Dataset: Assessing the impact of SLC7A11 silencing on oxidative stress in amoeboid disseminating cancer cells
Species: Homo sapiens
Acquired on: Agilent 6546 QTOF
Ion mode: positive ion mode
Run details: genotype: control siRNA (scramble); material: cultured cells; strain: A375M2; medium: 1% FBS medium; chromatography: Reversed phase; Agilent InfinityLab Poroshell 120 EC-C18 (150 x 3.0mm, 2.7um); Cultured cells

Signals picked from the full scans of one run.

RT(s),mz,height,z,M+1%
391,354.925,7.6e3,-,-
392,370.891,8.4e3,-,-
392,552.857,5.3e3,-,-
393,396.260,2.6e4,1,22
393,343.960,8.6e3,-,-
393,396.886,7.3e3,-,-
394,376.906,6.3e3,-,-
394,143.118,6.1e3,-,-
394,215.921,5.6e3,-,-
395,332.944,1.5e4,-,-
395,129.102,1.1e4,-,-
397,610.806,9.9e3,-,-
397,545.948,8.1e3,-,-
397,172.116,5.3e3,-,-
398,198.962,5.4e3,-,-
399,214.927,1.7e4,-,-
400,567.930,6.3e3,-,-
401,136.061,2.7e4,-,-
401,626.775,6.0e3,-,-
402,112.050,1.3e4,-,-
402,271.126,1.3e4,-,-
402,123.054,1.3e4,-,-
402,465.207,1.2e4,-,-
402,664.113,8.8e3,-,-
402,150.055,8.1e3,-,-
402,127.072,7.0e3,-,-
403,269.110,1.4e4,-,-
403,226.068,1.2e4,-,-
403,266.111,1.2e4,-,-
403,271.212,6.4e3,-,-
403,158.153,6.1e3,-,-
403,228.084,6.1e3,-,-
403,102.127,5.9e3,-,-
404,508.003,9.7e3,-,-
405,253.079,1.3e4,-,-
405,254.113,6.3e3,-,-
405,237.084,5.9e3,-,-
406,124.075,2.6e4,-,-
406,106.065,6.3e3,-,-
406,195.032,5.9e3,-,-
406,105.000,5.2e3,-,-
407,110.060,1.7e4,-,-
407,231.097,1.5e4,-,-
407,138.066,7.8e3,-,-
407,721.915,5.7e3,-,-
408,143.081,1.2e4,-,-
408,133.105,9.9e3,-,-
408,632.790,7.3e3,-,-
408,389.975,6.5e3,-,-
409,227.121,1.1e4,-,-
409,508.012,1.1e4,1,21
409,216.054,1.1e4,-,-
409,330.034,9.1e3,1,20
409,424.101,6.8e3,-,-
409,529.996,6.1e3,-,-
409,115.075,6.0e3,-,-
409,346.025,5.7e3,-,-
410,316.087,1.7e4,1,14
410,367.994,1.5e4,-,-
410,176.065,1.2e4,-,-
410,154.084,1.1e4,-,-
410,352.016,5.7e3,-,-
411,202.180,2.1e4,1,13
411,543.957,6.6e3,-,-
412,195.112,1.6e4,1,16
413,214.155,9.9e3,-,-
413,115.123,5.8e3,-,-
414,343.233,1.2e4,-,-
414,116.089,8.2e3,-,-
414,109.943,5.3e3,-,-
415,241.154,2.3e4,1,16
415,134.099,1.0e4,-,-
415,212.054,8.1e3,-,-
415,183.112,7.6e3,-,-
416,535.987,2.3e4,1,21
416,322.076,2.1e4,-,-
416,156.076,1.7e4,-,-
416,360.024,1.4e4,-,-
416,119.035,1.4e4,-,-
416,366.040,1.4e4,-,-
416,239.102,1.3e4,-,-
416,557.967,1.1e4,-,-
416,194.044,9.3e3,-,-
416,304.065,8.1e3,-,-
416,542.002,7.9e3,-,-
416,258.060,7.0e3,-,-
416,733.932,6.7e3,-,-
416,711.951,6.4e3,-,-
416,102.055,6.3e3,-,-
416,563.984,6.1e3,-,-
416,276.070,5.7e3,-,-
416,236.132,5.4e3,-,-
416,112.050,5.3e3,-,-
417,327.079,2.4e4,-,-
417,348.121,1.8e4,1,16
417,162.066,1.2e4,-,-
417,237.134,7.7e3,-,-
417,148.060,6.8e3,-,-
417,349.123,5.3e3,-,-
417,503.150,5.3e3,-,-
